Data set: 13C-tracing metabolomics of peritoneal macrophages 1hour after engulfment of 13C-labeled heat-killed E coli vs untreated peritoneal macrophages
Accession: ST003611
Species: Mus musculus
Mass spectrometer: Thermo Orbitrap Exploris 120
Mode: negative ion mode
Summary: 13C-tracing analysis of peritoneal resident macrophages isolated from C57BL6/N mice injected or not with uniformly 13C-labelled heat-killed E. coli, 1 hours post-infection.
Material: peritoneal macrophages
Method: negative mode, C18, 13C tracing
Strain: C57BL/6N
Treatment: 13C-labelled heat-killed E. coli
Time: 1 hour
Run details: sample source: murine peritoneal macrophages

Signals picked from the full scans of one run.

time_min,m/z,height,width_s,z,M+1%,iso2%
1.78,319.140,1.1e6,4,1,17,-
1.78,389.182,1.0e6,7,1,19,-
1.78,329.161,2.8e6,2,1,19,-
1.78,255.088,1.8e6,2,2,32,-
1.78,251.096,1.2e6,1,-,-,-
1.78,303.145,1.1e6,5,1,16,-
1.79,271.119,2.6e6,3,1,14,-
1.79,279.127,2.2e6,3,1,12,-
1.79,299.045,2.1e6,4,-,-,-
1.79,87.009,1.7e6,4,-,-,-
1.79,243.124,1.1e6,6,1,15,-
1.79,116.929,9.8e6,2,-,-,-
1.79,257.103,3.9e6,3,1,14,-
1.79,317.124,2.7e6,3,1,16,-
1.79,241.108,2.3e6,3,1,12,-
1.79,227.129,1.4e6,4,1,14,-
1.80,363.166,1.1e6,2,1,22,-
1.80,317.161,3.7e6,2,1,18,-
1.80,387.203,1.8e6,2,1,21,-
1.81,259.155,2.7e6,2,1,12,-
1.81,257.139,1.3e6,2,1,16,-
1.81,239.078,2.8e7,5,1,8,7
1.81,299.099,9.6e6,5,1,8,6
1.81,285.083,7.6e6,6,1,7,7
1.81,239.092,3.5e6,2,1,12,-
1.81,240.077,2.6e6,6,1,13,6
1.81,275.054,1.9e6,5,1,8,41
1.81,141.017,1.9e6,25,-,-,-
1.81,343.140,1.3e6,5,1,18,-
1.81,243.160,1.1e6,3,1,15,-
1.81,207.106,1.1e6,3,-,-,-
1.82,305.161,1.1e6,4,1,15,-
1.82,375.202,1.2e6,3,1,20,-
1.83,215.092,4.7e6,3,1,10,-
1.83,116.929,1.0e7,2,-,-,-
1.83,533.224,2.2e6,2,1,28,7
1.83,317.197,1.5e6,2,1,21,-
1.83,431.229,1.4e6,2,1,23,-
1.84,359.171,1.5e6,9,-,-,-
1.84,313.129,1.3e6,5,1,21,-
1.85,373.187,1.3e6,8,-,-,-
1.86,315.145,1.9e6,5,1,15,-
1.86,301.129,1.8e6,3,1,17,-
1.86,207.106,1.6e6,3,-,-,-
1.86,287.150,1.0e6,4,-,-,-
1.87,242.176,1.3e7,2,1,13,-
1.87,283.137,1.1e6,2,1,14,-
1.87,373.150,1.0e6,5,1,21,-
1.87,187.134,1.5e6,2,1,10,-
1.87,347.171,1.2e6,5,1,20,-
1.88,315.181,2.5e6,2,1,20,-
1.88,619.261,1.6e6,2,1,32,7
1.88,277.184,2.0e6,2,1,17,-
1.88,201.150,1.2e6,3,1,12,-
1.89,309.153,1.3e6,2,1,15,-
1.89,417.213,1.2e6,6,-,-,-
1.89,237.098,1.1e6,9,-,-,-
1.89,216.854,1.9e6,5,-,-,-
1.89,403.197,1.1e6,11,1,26,-
1.90,297.153,8.7e7,2,1,16,5
1.90,265.148,6.2e7,2,1,13,5
1.90,221.121,1.2e7,10,1,11,4
1.90,397.078,2.5e6,2,1,22,-
1.90,207.106,1.8e6,6,-,-,-
1.90,365.073,1.5e6,2,-,-,-
1.91,241.145,1.1e6,5,-,-,-
1.91,291.200,1.4e6,2,1,19,-
1.91,253.145,1.2e6,2,-,-,-
1.91,705.298,1.1e6,2,1,28,-
1.92,243.160,2.5e6,2,1,14,-
1.92,323.169,1.4e6,2,1,15,-
1.92,331.176,1.1e6,3,1,23,-
1.92,554.347,1.1e6,3,1,32,-
1.92,279.164,2.1e6,2,1,15,-
1.92,311.169,2.0e8,2,1,18,5
1.92,411.094,6.4e6,2,1,17,5
1.92,309.174,5.7e6,2,1,16,19
1.92,623.345,3.1e6,1,1,42,-
1.93,134.895,6.0e6,13,-,-,-
1.93,601.323,1.2e6,2,1,32,-
1.93,415.197,1.1e6,7,1,27,-
1.93,480.310,1.0e6,4,1,24,-
1.94,353.200,3.9e6,2,1,18,-
1.94,637.360,1.0e6,1,1,48,-
1.94,215.165,4.7e6,2,1,13,-
1.94,145.963,3.5e6,25,-,-,-
1.94,299.187,1.4e6,2,1,20,-
1.94,78.919,1.3e6,27,-,-,-
1.94,255.160,1.0e6,3,1,15,-
1.95,325.184,1.6e8,2,1,19,4
1.95,425.110,4.8e6,2,1,20,6
1.95,293.179,4.1e6,2,1,17,-
1.95,651.376,2.3e6,1,1,35,-
1.95,397.227,1.8e6,2,1,17,-
1.95,213.150,2.3e7,2,1,14,1
1.96,199.134,1.5e6,7,1,13,-
1.97,439.125,1.2e6,2,1,23,-
1.97,257.176,1.1e6,4,-,-,-
1.97,339.200,6.6e7,2,1,20,5
1.98,293.176,4.3e6,2,1,17,-
1.98,337.206,1.7e6,1,1,17,27
1.98,524.299,1.0e6,2,1,32,-
1.98,473.283,1.7e6,1,1,31,11
1.98,343.213,1.6e6,2,1,25,-
1.99,401.302,3.0e6,2,1,20,-
1.99,381.232,1.3e6,1,1,17,-
2.00,227.165,4.0e6,2,1,17,-
2.01,229.181,2.2e6,2,1,14,-
2.01,277.145,1.9e6,2,1,20,-
2.02,215.165,2.2e6,2,-,-,-
2.02,366.222,1.6e6,3,-,-,-
2.03,239.060,1.1e7,2,1,7,9
2.03,223.028,4.2e6,2,1,5,10
2.03,143.108,3.4e6,3,1,9,-
2.03,240.059,1.8e6,2,-,-,-
2.03,293.176,2.2e6,2,1,22,-
2.05,365.164,4.6e6,16,-,-,-
2.05,446.171,1.4e6,14,-,-,-
2.05,283.192,2.1e6,2,1,14,-
2.06,285.207,4.8e6,2,1,18,-
2.07,243.197,4.7e6,2,1,13,-
2.07,239.129,3.1e6,2,1,13,-
2.07,341.233,1.4e6,2,1,21,14
2.07,80.917,1.4e6,33,-,-,-
2.08,157.123,4.0e6,1,-,-,-
2.10,299.223,1.5e6,2,1,24,-
2.10,429.180,1.0e6,12,-,-,-
2.10,473.218,1.2e7,2,1,29,5
2.10,157.123,1.0e7,1,-,-,-
2.10,134.895,4.4e6,1,-,-,-
2.10,459.203,3.1e6,2,1,31,-
2.10,241.181,1.6e6,5,1,19,-
2.11,157.123,2.6e7,2,1,10,1
2.11,211.134,1.1e7,2,1,14,-
2.11,371.244,1.0e6,3,1,34,-
2.12,255.197,1.9e7,2,1,17,1
2.12,487.419,5.4e6,2,1,28,6
2.12,463.328,1.8e6,2,1,30,-
2.12,585.492,1.8e6,2,1,42,-
2.12,112.986,1.5e6,21,-,-,-
2.12,383.175,1.1e6,11,-,-,-
2.14,257.212,1.8e6,3,1,19,-
2.15,313.239,1.0e6,3,1,26,-
2.15,171.139,5.2e6,2,-,-,-
2.15,225.150,1.0e6,3,1,17,-
2.16,428.874,2.9e6,2,1,11,80
2.16,426.877,1.6e6,2,1,11,-
2.16,432.868,1.1e6,1,-,-,-
2.16,488.895,1.0e6,2,-,-,-
2.16,269.212,3.2e6,2,1,20,-
2.16,389.292,1.1e6,10,-,-,-
2.17,315.254,9.6e6,2,1,17,-
2.17,257.176,3.6e7,2,1,14,1
2.17,313.079,7.6e6,1,-,-,-
2.17,314.078,1.4e6,2,-,-,-
2.18,587.471,5.2e6,2,1,37,8
2.18,563.381,1.7e6,2,1,39,-
2.19,134.895,6.3e6,2,-,-,-
2.19,352.207,1.9e6,17,1,19,-
2.19,116.929,1.3e7,22,-,-,-
2.19,325.239,1.1e6,2,1,25,-
2.20,171.139,3.5e7,2,1,11,1
2.20,501.435,8.6e6,2,1,34,5
2.20,477.344,2.7e6,2,1,26,-
2.20,411.170,2.1e6,16,1,15,14
2.20,403.289,2.6e6,18,-,-,-
2.21,351.203,1.5e7,16,-,-,-
2.21,519.391,5.4e6,14,1,34,6
2.21,112.986,2.2e6,3,-,-,-
2.21,243.197,2.1e6,2,1,23,-
2.21,389.309,2.0e8,47,1,24,-
2.21,375.294,5.8e7,22,1,20,4
2.21,365.218,3.1e7,16,1,13,6
2.21,305.197,2.4e7,16,1,12,7
2.21,533.406,1.1e7,55,-,-,-
2.21,271.228,8.2e6,2,1,17,-
2.21,425.185,3.9e6,18,-,-,-
2.21,117.929,3.2e6,2,-,-,-
2.21,306.197,1.6e6,13,-,-,-
2.22,407.266,1.9e6,23,-,-,-
2.22,353.200,1.3e6,15,-,-,-
2.22,327.254,7.1e6,2,1,22,-
2.22,846.623,1.6e6,28,-,-,-
2.23,391.315,4.9e6,40,-,-,-
2.23,158.939,1.8e6,6,-,-,-
2.23,449.295,1.8e6,12,-,-,-
2.23,473.385,1.4e6,28,-,-,-
2.23,534.410,4.0e6,45,-,-,-
2.23,817.503,2.6e6,2,1,46,-
2.23,453.271,2.6e6,28,-,-,-
2.23,361.278,2.3e6,35,1,21,-
2.24,391.306,5.9e6,45,1,26,3
2.24,78.919,1.4e6,13,-,-,-
2.24,269.212,3.9e6,2,1,17,-
2.25,467.287,8.0e6,30,-,-,-
2.25,818.592,2.1e6,26,-,-,-
2.25,389.296,1.3e6,16,-,-,-
2.25,748.529,1.2e6,19,-,-,-
2.25,761.581,1.1e6,34,-,-,-
2.25,847.626,1.0e6,20,-,-,-
2.25,114.934,3.2e6,3,-,-,-
2.26,117.929,8.4e6,2,-,-,-
2.26,185.155,2.2e6,5,-,-,-
2.26,793.502,2.0e6,2,1,53,-
2.26,468.290,1.9e6,25,-,-,-
2.27,158.939,2.7e6,2,-,-,-
2.27,136.892,2.5e6,7,-,-,-
2.27,743.524,2.1e6,10,-,-,-
2.27,761.535,1.3e6,6,1,45,17
2.27,746.514,1.3e6,14,1,53,-
2.27,843.518,1.1e6,2,1,58,-
2.27,116.929,7.4e7,2,-,-,-
2.28,341.270,1.6e6,2,1,24,-
2.28,134.895,7.9e6,6,-,-,-
2.28,158.939,3.5e6,1,-,-,-
2.29,869.534,1.7e6,2,1,49,-
2.29,297.244,8.9e6,2,1,16,-
2.29,788.545,6.5e6,17,1,45,-
2.29,185.155,4.6e6,1,1,11,-
2.29,366.222,2.4e6,3,-,-,-
2.29,515.450,1.9e6,2,1,32,-
2.29,760.513,1.8e6,11,1,37,-
2.29,836.545,1.3e6,11,1,51,-
2.29,750.545,1.2e6,38,-,-,-
2.29,819.595,1.0e6,28,-,-,-
2.30,145.963,3.2e6,13,-,-,-
2.30,810.529,1.3e6,14,-,-,-
2.30,593.373,1.0e6,56,-,-,-
2.30,116.929,9.5e7,1,-,-,-
2.30,786.529,1.6e6,15,1,49,-
2.30,744.527,1.0e6,10,1,34,-
2.31,199.170,5.3e6,1,1,12,-
2.31,769.503,1.8e6,2,1,45,10
2.31,529.466,1.8e6,2,1,40,-
2.31,165.041,4.9e6,1,-,-,-
2.31,834.529,2.8e6,21,1,50,-
2.32,116.929,9.4e7,2,-,-,-
2.32,134.895,4.7e6,1,-,-,-
2.33,819.518,9.4e6,2,1,52,17
2.33,114.934,4.9e6,5,-,-,-
2.35,117.929,1.1e7,5,-,-,-
2.36,341.174,5.8e6,14,1,13,40
2.36,366.222,1.9e6,6,-,-,-
2.37,205.160,1.6e6,2,-,-,-
2.37,78.919,1.4e6,2,-,-,-
2.37,114.934,4.8e6,2,-,-,-
2.38,795.518,5.8e6,2,1,48,11
2.38,857.518,2.5e6,2,1,43,14
2.38,126.965,1.1e6,73,-,-,-
2.38,213.186,3.8e6,2,1,15,-
2.38,470.261,2.0e6,26,-,-,-
2.38,543.482,1.3e6,2,1,34,-
2.39,116.929,1.1e8,5,-,-,-
2.39,114.934,5.7e6,3,-,-,-
2.39,883.534,2.6e6,2,1,52,23
2.39,129.019,1.1e6,37,-,-,-
2.39,299.259,2.4e6,2,1,18,-
2.40,199.170,1.4e7,2,1,14,-
2.40,529.466,5.7e6,2,1,35,6
2.40,134.895,5.2e6,4,-,-,-
2.40,505.375,1.3e6,2,1,23,-
2.40,821.534,2.0e6,3,1,48,17
2.41,326.188,2.4e6,77,-,-,-
2.41,80.917,1.4e6,12,-,-,-
2.41,145.963,2.5e6,1,-,-,-
2.41,297.244,2.1e6,2,1,21,-
2.41,745.503,1.0e6,3,-,-,-
2.42,389.326,1.0e6,12,-,-,-
2.42,443.242,2.8e6,30,-,-,-
2.43,116.929,1.2e8,4,-,-,-
2.43,117.929,1.3e7,20,-,-,-
2.43,445.239,1.2e6,30,-,-,-
2.44,271.228,2.8e6,2,1,19,-
2.44,369.301,2.4e6,2,1,23,-
2.44,269.212,1.1e6,2,1,13,-
2.45,114.934,6.0e6,3,-,-,-
2.45,771.518,8.0e6,2,1,51,14
2.45,821.534,2.6e6,2,1,47,-
2.47,114.934,5.4e6,1,-,-,-
2.48,775.550,1.0e6,5,1,62,-
2.48,114.934,5.9e6,3,-,-,-
2.50,797.534,1.3e6,2,1,36,17
2.51,80.917,1.4e6,6,-,-,-
2.52,213.186,2.5e6,2,1,23,-
2.52,543.482,1.2e6,2,1,47,-
2.52,118.933,1.1e6,63,-,-,-
2.53,339.290,2.7e6,2,1,16,-
2.54,173.046,1.1e6,19,-,-,-
2.55,116.929,1.1e8,3,-,-,-
2.55,823.550,2.4e6,2,1,58,16
2.56,78.919,1.3e6,1,-,-,-
2.56,114.934,6.0e6,3,-,-,-
2.57,134.895,6.0e6,2,-,-,-
2.57,118.927,3.5e6,26,-,-,-
2.57,329.288,1.1e6,38,-,-,-
2.57,116.929,1.1e8,2,-,-,-
2.57,327.233,2.7e6,2,1,21,-
2.57,389.296,1.0e6,9,-,-,-
2.60,159.066,1.2e6,61,-,-,-
2.60,134.895,6.2e6,4,-,-,-
2.60,241.217,3.0e6,2,1,13,-
2.60,78.919,1.5e6,4,-,-,-
2.61,571.513,1.0e6,2,1,44,-
2.62,114.934,5.7e6,4,-,-,-
2.63,116.929,1.0e8,2,-,-,-
2.64,723.517,1.7e6,20,1,22,-
2.64,145.963,3.3e6,1,-,-,-
2.66,134.895,4.5e6,4,-,-,-
2.66,227.202,2.1e7,2,1,15,-
2.66,557.497,7.3e6,1,1,41,9
2.66,701.594,1.5e6,45,-,-,-
2.67,325.184,1.3e7,77,-,-,-
2.67,885.550,1.2e7,2,1,51,16
2.67,312.172,2.4e6,77,-,-,-
2.67,747.518,1.1e6,3,-,-,-
2.67,773.534,9.3e6,2,1,46,13
2.67,158.939,6.2e6,31,-,-,-
2.67,303.233,2.6e6,2,1,22,-
2.69,116.929,1.1e8,5,1,0,-
2.69,311.169,1.4e7,77,-,-,-
2.69,339.200,7.2e6,76,1,21,-
2.69,265.148,4.0e6,78,1,14,6
2.70,80.917,1.5e6,6,-,-,-
2.70,329.249,1.0e6,2,1,22,-
2.71,134.895,5.8e6,2,-,-,-
2.73,78.919,1.4e6,4,-,-,-
2.73,117.929,1.2e7,5,-,-,-
2.73,253.217,4.7e6,2,1,16,-
2.73,583.513,1.2e6,3,1,44,-
2.74,297.153,4.7e6,77,-,-,-
2.74,112.986,3.7e6,35,1,3,-
2.74,722.513,3.7e6,26,-,-,-
2.74,700.529,2.2e6,52,-,-,-
2.74,766.539,1.6e6,31,-,-,-
2.74,712.492,1.1e6,3,1,50,-
2.74,134.895,5.8e6,2,-,-,-
2.74,80.917,1.3e6,5,-,-,-
2.74,173.046,1.2e6,26,1,10,-
2.75,411.348,1.0e6,2,1,29,-
2.76,134.895,3.7e6,1,-,-,-
2.77,116.929,1.0e8,3,-,-,-
2.77,279.233,3.3e6,2,1,26,-
2.78,117.929,1.2e7,4,-,-,-
2.78,241.217,4.0e6,2,1,15,-
2.78,145.963,3.5e6,6,-,-,-
2.78,571.513,1.5e6,2,1,34,-
2.78,78.919,1.2e6,6,-,-,-
2.80,134.895,4.7e6,3,-,-,-
2.80,112.986,3.5e6,1,-,-,-
2.82,134.895,4.6e6,2,-,-,-
2.84,241.217,8.2e6,2,1,16,-
2.85,116.929,1.0e8,4,-,-,-
2.85,134.895,5.2e6,2,-,-,-
2.85,571.513,2.5e6,2,1,40,8
2.87,134.895,4.4e6,1,-,-,-
2.87,145.963,3.6e6,4,-,-,-
2.91,116.929,1.0e8,4,-,-,-
2.91,117.929,1.2e7,2,-,-,-
2.91,118.927,3.3e6,24,-,-,-
2.91,78.919,1.4e6,6,-,-,-
2.91,126.965,1.0e6,15,-,-,-
2.95,145.963,3.3e6,8,-,-,-
2.95,80.917,1.4e6,6,-,-,-
2.97,134.895,5.5e6,2,-,-,-
2.97,248.080,1.3e6,78,-,-,-
2.98,116.929,1.0e8,2,-,-,-
3.02,158.939,7.1e6,12,-,-,-
3.02,117.929,1.1e7,2,-,-,-
3.03,112.986,4.1e6,3,-,-,-
3.03,311.296,1.3e6,3,-,-,-
3.04,80.917,1.4e6,6,-,-,-
3.05,510.365,4.7e6,59,-,-,-
3.05,536.381,3.7e6,76,1,30,-
3.05,365.265,2.5e7,75,-,-,-
3.05,158.939,7.9e6,4,-,-,-
3.05,236.096,3.9e6,51,-,-,-
3.05,368.266,1.7e6,66,-,-,-
3.05,135.895,1.4e6,4,-,-,-
3.05,116.929,1.1e8,2,-,-,-
3.05,351.221,7.7e6,2,1,13,2
3.05,511.359,5.6e6,58,1,33,-
3.05,417.341,1.4e6,4,1,24,-
3.05,256.233,1.1e6,2,-,-,-
3.06,255.233,2.6e8,2,1,17,1
3.06,585.528,2.8e7,2,1,41,8
3.06,509.362,1.5e7,59,-,-,-
3.06,117.929,1.2e7,4,-,-,-
3.06,511.473,9.5e6,2,1,37,10
3.06,136.892,3.3e6,35,-,-,-
3.06,729.626,2.7e6,2,1,47,14
3.06,65.059,1.5e6,2,-,-,-
3.06,301.238,1.1e6,2,1,23,-
3.06,161.914,1.0e6,3,-,-,-
3.06,367.262,8.5e6,76,-,-,-
3.06,366.269,4.8e6,73,-,-,-
3.06,587.339,1.4e6,11,1,35,41
3.07,116.929,1.1e8,3,-,-,-
3.08,145.963,3.2e6,10,-,-,-
3.10,281.249,1.6e7,2,1,21,2
3.10,611.544,2.8e6,2,1,41,-
